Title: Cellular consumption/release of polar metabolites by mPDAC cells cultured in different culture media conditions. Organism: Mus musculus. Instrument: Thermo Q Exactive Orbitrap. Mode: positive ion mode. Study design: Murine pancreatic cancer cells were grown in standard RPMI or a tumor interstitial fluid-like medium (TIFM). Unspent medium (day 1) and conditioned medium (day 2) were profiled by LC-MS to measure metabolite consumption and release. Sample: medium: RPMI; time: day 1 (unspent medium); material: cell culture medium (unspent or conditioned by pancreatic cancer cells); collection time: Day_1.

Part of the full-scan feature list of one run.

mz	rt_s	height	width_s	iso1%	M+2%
190.128	212	1.5e6	6	-	-
256.166	212	1.4e6	10	15	-
141.079	212	1.2e6	7	-	-
164.082	212	1.1e6	7	-	-
113.071	212	1.0e6	6	-	-
125.071	212	1.0e6	7	-	-
188.121	212	9.9e5	7	14	-
124.053	212	8.8e5	6	-	-
208.155	212	8.7e5	6	-	-
171.150	213	3.6e6	10	11	-
167.093	214	2.5e6	8	8	3
196.070	217	2.6e6	8	5	-
190.050	217	9.8e5	10	12	-
161.092	218	9.9e5	18	-	-
144.983	219	8.4e6	17	4	38
175.109	222	1.3e6	11	-	-
355.064	223	2.8e6	13	21	4
166.072	226	1.2e6	11	2	-
74.097	229	8.9e5	130	-	-
170.089	243	8.7e5	14	-	-
196.078	245	1.3e6	14	-	-
170.082	246	1.3e8	14	9	-
152.071	246	1.3e7	14	8	-
274.055	246	1.3e6	14	8	6
150.113	247	2.4e6	14	7	-
134.060	247	2.3e6	14	8	-
170.087	248	6.9e5	13	-	-
139.051	249	1.7e6	12	7	-
104.071	252	6.1e6	22	-	-
104.071	254	5.8e6	7	-	-
104.071	264	5.8e6	16	-	-
232.118	266	3.0e6	18	10	-
283.123	271	2.1e7	17	-	-
282.120	271	1.5e6	17	-	-
146.064	271	1.2e6	17	-	-
74.097	278	8.6e5	60	-	-
104.071	280	6.2e6	21	-	-
325.129	289	2.2e6	18	-	-
120.104	289	1.5e6	12	-	-
294.155	289	1.1e6	19	15	-
83.061	291	1.4e6	86	-	-
141.079	292	1.9e7	16	-	-
181.109	303	1.5e6	14	4	-
117.085	309	9.6e7	14	4	-
83.061	309	1.7e6	34	-	-
88.076	309	1.6e6	36	-	-
81.045	309	1.3e6	334	-	-
114.066	309	1.3e6	12	4	-
118.082	309	8.7e5	13	5	-
229.149	310	3.8e6	19	-	-
233.163	310	3.6e6	11	8	-
149.102	310	1.4e6	14	-	-
220.118	311	8.7e6	19	9	-
117.090	311	7.7e5	12	-	-
117.081	311	7.0e5	16	-	-
310.129	313	1.5e6	19	-	-
328.140	316	8.3e6	20	16	2
245.096	322	3.5e6	16	11	5
227.085	322	7.4e5	16	13	-
166.096	323	8.2e5	19	-	-
410.175	324	1.1e6	12	23	-
404.219	324	7.2e5	17	22	8
166.087	327	1.8e8	17	10	-
120.081	327	1.6e7	16	7	-
207.113	327	3.3e6	17	12	-
175.117	328	1.8e6	16	-	-
190.087	329	7.1e5	17	-	-
166.081	330	1.0e6	6	-	-
142.063	342	3.5e6	5	-	-
294.155	345	4.5e7	25	13	2
276.145	345	9.6e6	25	12	1
150.086	345	2.0e6	17	-	-
130.159	351	3.0e6	10	-	-
345.087	353	7.2e6	26	19	2
164.045	353	3.1e6	14	-	-
245.126	353	1.1e6	16	-	-
205.072	353	7.9e5	17	-	-
142.063	354	4.2e7	11	-	-
130.159	359	4.1e6	19	8	-
86.097	360	7.2e6	5	-	-
273.158	361	5.7e6	12	6	-
83.061	366	1.7e6	100	-	-
124.087	366	1.1e6	146	-	-
132.115	367	8.7e5	12	-	-
132.086	367	7.6e5	10	-	-
209.093	367	7.0e5	13	-	-
219.126	369	3.1e6	14	-	-
132.102	370	6.4e8	10	7	-
86.097	370	2.2e7	12	5	-
173.129	370	9.3e6	15	8	-
138.122	370	2.9e6	14	-	-
133.100	370	2.0e6	15	10	-
469.437	370	6.9e5	18	-	-
370.234	371	2.8e6	15	23	-
194.085	371	2.7e6	18	8	6
214.091	371	1.7e6	20	13	-
171.113	372	7.9e6	277	-	-
132.107	372	4.6e6	14	-	-
118.087	372	3.8e6	167	-	-
134.118	372	2.3e6	25	-	-
343.190	372	1.5e6	15	16	-
132.088	373	8.7e5	6	-	-
132.098	374	3.5e6	15	-	-
132.117	376	8.7e5	15	-	-
338.342	378	2.0e6	338	-	-
268.134	378	7.1e5	14	-	-
172.054	379	7.8e5	19	-	-
289.119	382	8.5e5	20	-	-
116.064	388	1.2e6	13	-	-
204.124	388	8.3e5	14	13	-
167.093	389	9.9e6	16	-	-
172.116	389	7.9e5	205	-	-
104.071	390	7.8e6	25	-	-
132.096	390	2.9e6	17	-	-
127.073	390	8.4e5	13	-	-
135.067	390	7.8e5	11	-	-
185.165	391	2.7e6	25	-	-
132.095	391	1.7e6	8	-	-
132.124	391	6.8e5	15	-	-
212.096	394	4.5e7	33	-	-
132.085	394	8.9e5	14	-	-
168.097	395	4.4e6	14	4	-
370.234	395	2.5e6	17	25	-
132.119	395	1.2e6	10	-	-
132.112	395	1.0e6	8	-	-
173.129	396	8.5e6	17	-	-
138.122	396	3.5e6	14	-	-
132.102	397	7.2e8	15	7	-
86.097	397	3.1e7	12	4	-
194.085	397	2.8e6	24	-	-
133.099	397	2.3e6	15	-	-
214.091	397	1.8e6	35	-	-
213.099	398	3.2e6	32	14	-
343.190	398	2.2e6	15	16	-
313.115	398	7.9e5	24	21	-
141.034	400	1.9e7	8	-	-
132.117	400	1.4e6	17	-	-
132.088	400	1.2e6	11	-	-
174.132	400	8.6e5	14	-	-
273.077	402	1.2e7	15	12	2
312.112	402	6.5e6	26	-	-
295.059	402	3.9e6	15	11	-
404.171	402	2.3e6	14	17	-
294.101	402	1.0e6	29	-	-
141.040	402	8.8e5	27	-	-
142.038	403	1.1e6	14	-	-
140.037	403	7.2e5	15	-	-
336.085	404	9.9e5	17	-	-
150.051	407	7.1e5	21	-	-
150.059	414	2.0e8	18	6	5
133.032	414	2.9e7	17	5	4
205.098	415	2.6e7	18	11	1
155.075	415	2.3e6	17	-	-
104.053	415	1.8e6	15	-	-
151.058	415	1.3e6	15	-	-
188.071	417	1.7e7	19	11	1
150.054	417	1.1e6	7	-	-
150.052	419	1.5e6	18	-	-
150.067	419	6.8e5	15	-	-
104.071	426	1.0e7	31	-	-
130.050	428	3.0e6	13	6	-
135.067	432	2.4e6	23	-	-
104.071	433	9.9e6	7	-	-
280.140	434	3.0e7	13	12	2
262.129	434	7.7e6	13	11	1
367.151	438	2.4e6	16	19	4
165.097	440	1.1e7	14	-	-
147.086	440	4.1e6	14	-	-
104.071	443	1.1e7	5	-	-
196.111	443	7.2e5	8	-	-
344.135	445	1.2e6	11	16	2
139.051	447	8.0e6	8	5	-
157.074	447	9.7e5	14	-	-
190.108	449	5.6e6	36	-	-
163.081	452	2.3e6	11	-	-
261.091	453	1.1e6	12	13	5
265.159	456	5.3e6	12	-	-
263.153	456	1.1e6	12	-	-
136.107	457	1.6e6	14	-	-
118.087	461	1.6e8	13	5	-
72.081	461	7.8e6	11	4	-
123.103	461	4.8e6	12	-	-
159.113	461	3.4e6	13	9	-
329.175	461	7.2e5	10	12	-
251.119	463	4.3e6	11	-	-
118.090	463	9.5e5	13	-	-
242.103	463	7.6e5	12	24	-
232.119	463	7.6e5	16	-	-
278.124	464	1.5e8	14	12	2
260.114	464	2.4e7	14	10	1
300.106	464	7.4e5	13	-	-
116.071	465	1.5e6	7	-	-
278.140	467	9.4e5	12	-	-
116.071	477	6.9e8	6	-	-
70.065	477	1.4e7	5	-	-
141.114	477	9.1e5	234	-	-
183.116	479	9.1e6	12	-	-
121.084	479	1.9e6	11	-	-
122.085	480	7.7e5	12	-	-
116.071	481	7.3e8	12	0	-
